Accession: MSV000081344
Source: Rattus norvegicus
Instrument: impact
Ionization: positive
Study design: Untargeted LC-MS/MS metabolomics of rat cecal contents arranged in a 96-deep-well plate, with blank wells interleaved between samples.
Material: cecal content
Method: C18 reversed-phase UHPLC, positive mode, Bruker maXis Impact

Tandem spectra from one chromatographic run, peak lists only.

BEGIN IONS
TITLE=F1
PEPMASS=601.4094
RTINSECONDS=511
117.0922 4
140.0679 7
319.1960 18
320.1927 5
325.2121 23
337.2053 100
338.2072 18
355.2175 11
447.2559 6
541.2889 4
END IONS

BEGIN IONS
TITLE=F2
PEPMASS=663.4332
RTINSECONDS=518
87.0431 4
117.0921 5
433.2435 4
663.4315 100
END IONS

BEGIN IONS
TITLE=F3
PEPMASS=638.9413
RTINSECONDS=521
117.0879 73
157.1214 100
175.1336 84
186.1204 68
389.2133 79
621.3785 50
END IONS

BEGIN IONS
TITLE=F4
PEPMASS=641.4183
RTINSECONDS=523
117.0551 8
117.0924 11
133.0863 5
157.1256 5
171.0161 6
563.3454 6
612.4176 11
621.3888 8
641.4204 100
END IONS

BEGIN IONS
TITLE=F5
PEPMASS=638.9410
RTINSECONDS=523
117.0904 83
505.2961 98
563.3336 90
612.4166 100
END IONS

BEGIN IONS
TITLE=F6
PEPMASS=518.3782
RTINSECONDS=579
249.0712 7
305.1336 25
361.1929 100
362.1967 19
363.2001 3
417.2559 48
418.2592 11
473.3234 19
474.3232 13
515.3569 7
END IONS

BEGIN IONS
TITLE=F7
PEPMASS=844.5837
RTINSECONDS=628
117.0905 10
175.1326 7
186.1249 6
389.2502 9
505.3322 10
563.3724 7
621.4171 9
679.4622 9
790.5269 7
844.5831 100
END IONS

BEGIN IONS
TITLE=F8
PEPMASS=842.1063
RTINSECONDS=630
99.0806 65
117.0924 56
157.1034 76
175.1341 78
389.2546 68
447.2923 57
563.3688 66
783.8706 76
784.2124 100
790.5225 97
END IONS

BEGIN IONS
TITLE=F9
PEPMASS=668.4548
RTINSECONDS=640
87.0442 5
117.0913 8
177.1152 7
284.8165 12
285.8152 6
468.3023 9
505.3326 5
565.3600 8
666.4567 9
668.4508 100
END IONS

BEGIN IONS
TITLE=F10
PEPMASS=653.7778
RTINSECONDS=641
108.0876 5
117.0921 9
190.8999 5
347.2002 5
359.2214 5
388.2452 7
417.2713 7
447.2950 5
521.3242 5
653.7758 100
END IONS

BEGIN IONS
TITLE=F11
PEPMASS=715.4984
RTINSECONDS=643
117.0903 88
355.0680 100
359.0331 44
447.2904 68
483.3074 52
505.3354 54
621.4182 45
681.4484 44
711.8047 70
712.1351 70
END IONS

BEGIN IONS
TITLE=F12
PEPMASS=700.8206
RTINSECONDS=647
117.0935 100
175.1318 99
389.2493 77
409.2677 69
447.2939 79
461.3052 73
505.3394 93
697.8014 99
698.4724 94
698.9529 96
END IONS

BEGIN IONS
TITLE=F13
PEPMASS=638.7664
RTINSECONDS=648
117.0921 8
563.3686 7
593.3824 8
611.3986 8
638.7661 100
END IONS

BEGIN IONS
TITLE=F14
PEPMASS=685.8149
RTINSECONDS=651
87.0468 21
117.0926 30
157.1230 21
175.1336 26
190.9030 100
389.2557 28
467.3030 19
563.3773 24
679.4623 22
682.7968 26
END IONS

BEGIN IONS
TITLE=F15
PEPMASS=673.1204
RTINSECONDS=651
117.0902 9
284.8120 5
446.2887 11
489.3354 6
505.3321 8
563.3801 5
621.4158 7
669.9344 8
670.9476 6
673.1238 100
END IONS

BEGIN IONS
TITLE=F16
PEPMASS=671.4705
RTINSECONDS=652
117.0899 100
175.1341 60
208.1408 52
313.2032 52
373.2421 76
389.2473 92
447.2910 82
563.3777 71
668.4560 76
668.7908 59
END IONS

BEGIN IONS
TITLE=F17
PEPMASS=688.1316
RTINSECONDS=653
177.1113 9
188.9113 8
190.9035 41
208.9143 10
233.1743 9
389.2517 9
447.2877 11
563.3730 9
623.3905 8
688.1339 100
END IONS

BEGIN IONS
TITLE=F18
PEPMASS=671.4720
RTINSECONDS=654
117.0914 92
175.1345 100
233.1763 61
313.2019 67
447.2953 57
467.3130 58
505.3331 57
533.3463 64
563.3727 64
669.4375 84
END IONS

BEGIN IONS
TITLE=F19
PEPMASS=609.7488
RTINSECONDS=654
87.0459 3
107.9671 8
190.9012 3
380.2502 4
389.2473 5
438.2897 4
447.2985 8
505.3387 5
563.3713 5
609.7507 100
END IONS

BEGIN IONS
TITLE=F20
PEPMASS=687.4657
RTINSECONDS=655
117.0933 7
190.9029 36
208.9137 9
284.8185 6
391.2259 8
409.2658 6
439.2825 8
563.3762 8
679.4602 6
687.4642 100
END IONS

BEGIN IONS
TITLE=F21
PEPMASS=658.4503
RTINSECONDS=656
81.0370 5
117.0904 5
157.1033 7
389.2495 8
438.2915 6
505.3340 4
651.4279 6
655.7005 5
656.4445 6
658.4466 100
END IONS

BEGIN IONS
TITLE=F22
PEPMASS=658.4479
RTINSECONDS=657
117.0911 8
158.9665 4
233.1744 5
419.2677 7
424.2733 5
424.7739 6
448.3036 4
458.8174 4
505.3384 5
658.4457 100
END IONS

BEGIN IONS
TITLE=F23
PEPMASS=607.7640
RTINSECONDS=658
107.9694 50
117.0923 100
371.2501 49
389.2462 100
409.7644 58
447.2965 57
467.3194 48
505.3356 50
563.3794 63
605.4246 65
END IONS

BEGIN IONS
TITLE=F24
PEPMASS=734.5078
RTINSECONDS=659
133.0871 68
233.1761 50
351.2266 73
447.2952 55
483.2979 58
491.3126 51
549.3635 52
563.3803 72
731.1489 100
731.4901 76
END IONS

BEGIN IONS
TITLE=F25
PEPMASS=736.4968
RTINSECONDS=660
117.0920 9
177.1129 5
351.2162 6
389.2513 8
409.2701 6
447.2946 7
483.2990 5
505.3361 10
512.3239 5
736.4968 100
END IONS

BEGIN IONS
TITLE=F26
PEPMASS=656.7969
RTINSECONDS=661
99.0815 65
117.0935 83
175.1319 57
215.1422 55
389.2484 63
447.3010 64
453.2984 100
477.3045 67
563.3755 57
621.4218 88
END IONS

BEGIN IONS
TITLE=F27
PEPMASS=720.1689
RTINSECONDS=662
117.0921 61
133.0869 87
157.1246 72
175.1328 69
377.2120 70
389.2467 61
447.2922 76
551.3448 64
563.3835 100
621.4164 57
END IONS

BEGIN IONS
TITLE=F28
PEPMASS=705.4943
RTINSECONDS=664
117.0914 100
175.1336 48
333.1870 49
375.2399 71
447.2898 69
505.3396 72
526.3467 59
702.1277 67
703.2201 92
703.4811 72
END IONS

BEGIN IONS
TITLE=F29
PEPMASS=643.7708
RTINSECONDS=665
117.0918 7
175.1335 5
373.2383 5
375.2344 5
431.2798 4
460.3049 5
505.3385 6
518.3387 4
640.4094 5
643.7726 100
END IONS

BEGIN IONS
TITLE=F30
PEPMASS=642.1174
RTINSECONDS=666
117.0901 47
431.2796 28
447.2836 32
460.2979 34
491.3216 31
505.3282 33
607.3998 38
621.4236 27
639.4324 34
640.4073 100
END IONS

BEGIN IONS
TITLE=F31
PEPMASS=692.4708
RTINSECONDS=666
157.1211 10
190.9028 31
191.9016 5
405.2424 6
417.2643 5
447.2970 5
463.2845 7
505.3356 5
593.3774 4
692.4707 100
END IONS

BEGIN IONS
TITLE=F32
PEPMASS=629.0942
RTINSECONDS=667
117.0914 8
158.9640 11
223.0642 7
226.9510 7
409.2626 7
447.2958 10
496.8299 7
563.3704 6
621.4219 9
629.0981 100
END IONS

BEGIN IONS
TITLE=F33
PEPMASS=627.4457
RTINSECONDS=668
117.0909 40
157.1024 42
158.9652 32
175.1319 44
313.1972 36
380.2514 32
438.2896 34
447.2938 38
621.4227 50
624.0360 100
END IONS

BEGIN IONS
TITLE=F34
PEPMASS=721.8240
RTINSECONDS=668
117.0919 10
175.1318 6
233.1763 9
351.2255 9
380.2515 6
403.2510 7
461.2943 8
505.3374 8
679.4702 6
721.8242 100
END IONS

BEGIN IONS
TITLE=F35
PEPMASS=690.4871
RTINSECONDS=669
115.0754 26
117.0914 36
157.1009 26
175.1342 28
190.9035 100
388.2487 31
433.2758 35
446.2879 26
496.8291 27
562.3677 29
END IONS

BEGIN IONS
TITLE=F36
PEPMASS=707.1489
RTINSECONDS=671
117.0905 8
389.2524 6
391.2319 6
439.7850 5
467.3022 6
468.2965 5
497.3294 7
679.4413 5
705.4627 7
707.1462 100
END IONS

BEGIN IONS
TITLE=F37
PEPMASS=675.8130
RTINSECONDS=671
107.9684 64
157.1257 70
175.1347 85
419.2620 68
424.2715 68
505.3359 62
511.8386 64
525.3461 71
629.0911 60
651.4290 100
END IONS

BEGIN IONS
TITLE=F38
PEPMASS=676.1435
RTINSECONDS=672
419.2637 54
424.2761 89
447.2890 60
453.2953 100
505.3334 98
535.3421 52
563.3780 80
621.4167 100
651.4231 55
673.1330 55
END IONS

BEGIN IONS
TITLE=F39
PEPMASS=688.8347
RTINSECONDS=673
115.0746 74
157.1219 85
175.1341 85
190.9012 100
359.2259 92
389.2495 71
447.2939 72
463.2906 69
679.4609 73
687.1269 69
END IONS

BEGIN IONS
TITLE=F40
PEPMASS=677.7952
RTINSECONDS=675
117.0904 4
389.2576 5
395.2503 4
431.2824 5
438.2922 4
453.7910 4
563.3751 4
593.3891 7
675.4581 8
677.7945 100
END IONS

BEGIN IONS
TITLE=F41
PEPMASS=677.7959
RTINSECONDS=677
117.0891 5
389.2548 5
419.2642 4
424.7719 4
438.7935 4
453.2943 4
535.3514 4
563.3712 4
651.4260 4
677.7938 100
END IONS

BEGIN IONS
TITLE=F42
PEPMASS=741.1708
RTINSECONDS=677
99.0805 13
117.0907 12
175.1324 14
190.9024 8
331.2166 8
389.2594 10
505.3353 10
679.4649 9
737.5121 13
741.1674 100
END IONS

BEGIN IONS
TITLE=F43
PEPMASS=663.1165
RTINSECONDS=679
117.0909 9
158.9630 9
226.9528 6
375.2394 7
431.2803 6
438.2946 5
447.2935 5
460.3042 6
467.3114 7
663.1204 100
END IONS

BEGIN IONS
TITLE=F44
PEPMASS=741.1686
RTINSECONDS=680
99.0814 9
117.0916 8
175.1341 11
215.1448 7
447.2958 8
505.3334 8
563.3724 8
737.5029 11
738.4927 8
741.1669 100
END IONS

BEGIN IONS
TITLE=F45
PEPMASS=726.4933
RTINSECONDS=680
117.0916 8
157.1225 6
158.9652 11
233.1761 4
380.2505 7
387.2404 5
438.2869 7
497.3145 10
505.3362 11
726.4928 100
END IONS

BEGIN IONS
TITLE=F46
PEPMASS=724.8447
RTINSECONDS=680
117.0945 65
158.9618 59
175.1313 72
226.9539 100
366.2408 44
410.2728 56
438.7956 44
449.2670 59
497.3183 63
721.4807 100
END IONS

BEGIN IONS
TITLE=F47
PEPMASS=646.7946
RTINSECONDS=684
117.0890 46
175.1329 81
380.2450 61
438.2878 99
447.2885 55
467.3141 55
505.3372 100
525.3578 48
563.3744 79
621.4257 69
END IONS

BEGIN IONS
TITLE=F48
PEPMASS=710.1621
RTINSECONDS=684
117.0922 100
158.9651 62
175.1340 61
226.9489 74
306.8898 70
409.7744 51
417.2672 53
433.2763 60
475.3121 84
637.4141 56
END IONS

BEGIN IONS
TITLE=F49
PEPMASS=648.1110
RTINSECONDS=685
117.0918 5
389.2524 4
409.2733 5
438.2945 5
438.7962 5
447.2936 9
505.3338 5
563.3820 9
621.4194 7
648.1089 100
END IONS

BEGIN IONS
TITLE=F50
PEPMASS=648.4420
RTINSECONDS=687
389.2504 7
409.2698 4
438.2900 5
438.7913 6
447.2910 8
505.3387 9
563.3763 6
621.4193 5
645.6785 4
648.4430 100
END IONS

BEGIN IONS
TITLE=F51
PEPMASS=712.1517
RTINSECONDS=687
117.0920 12
158.9630 9
175.1324 8
496.3310 10
504.3264 9
525.3448 8
533.3514 8
563.3860 9
679.4702 11
712.1522 100
END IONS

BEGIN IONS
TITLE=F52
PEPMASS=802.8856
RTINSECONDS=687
175.1357 17
226.9539 17
380.2506 16
389.2536 14
438.2898 17
467.3103 19
496.3307 17
554.3771 14
795.5364 15
802.8900 100
END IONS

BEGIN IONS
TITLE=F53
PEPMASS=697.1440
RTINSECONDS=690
157.1239 5
158.9661 13
190.9019 5
226.9510 12
337.2094 5
375.2406 4
438.2856 5
467.3120 5
622.4201 4
697.1435 100
END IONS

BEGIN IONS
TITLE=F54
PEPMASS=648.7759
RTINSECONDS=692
117.0910 9
380.2462 8
409.2685 6
447.2939 12
467.3100 7
467.8158 6
505.3424 8
563.3734 12
621.4111 11
648.7795 100
END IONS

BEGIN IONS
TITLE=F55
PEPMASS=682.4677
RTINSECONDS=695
107.9683 20
117.0916 7
158.9638 11
226.9533 16
375.2293 9
460.3029 7
518.3452 6
665.4379 8
679.4534 17
682.4664 100
END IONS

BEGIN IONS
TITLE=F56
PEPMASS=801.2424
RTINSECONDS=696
117.0932 46
157.1211 54
226.9537 100
438.2905 56
447.2901 49
496.3313 61
505.3347 54
525.3491 54
679.4596 46
795.5535 66
END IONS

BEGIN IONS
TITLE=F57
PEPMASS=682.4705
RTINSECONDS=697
117.0915 8
226.9506 15
402.2596 8
409.2764 9
431.2900 12
489.3190 10
563.3743 9
679.4565 12
680.4683 9
682.4662 100
END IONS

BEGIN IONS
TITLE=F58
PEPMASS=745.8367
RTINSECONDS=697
117.0910 8
158.9635 6
243.9413 5
342.7231 4
405.2498 4
409.2702 5
424.2751 4
453.2888 5
696.8040 4
745.8430 100
END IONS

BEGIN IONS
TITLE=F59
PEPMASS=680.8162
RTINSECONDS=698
90.9784 84
157.1022 73
351.2196 78
389.2490 97
409.2642 100
447.2943 71
491.3163 79
518.3416 67
665.4517 93
677.4094 99
END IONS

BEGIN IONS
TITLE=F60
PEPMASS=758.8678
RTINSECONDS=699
117.0898 99
158.9658 86
186.1231 67
216.9243 100
226.9538 82
435.2545 65
447.2931 75
467.3083 63
755.8370 63
756.9856 81
END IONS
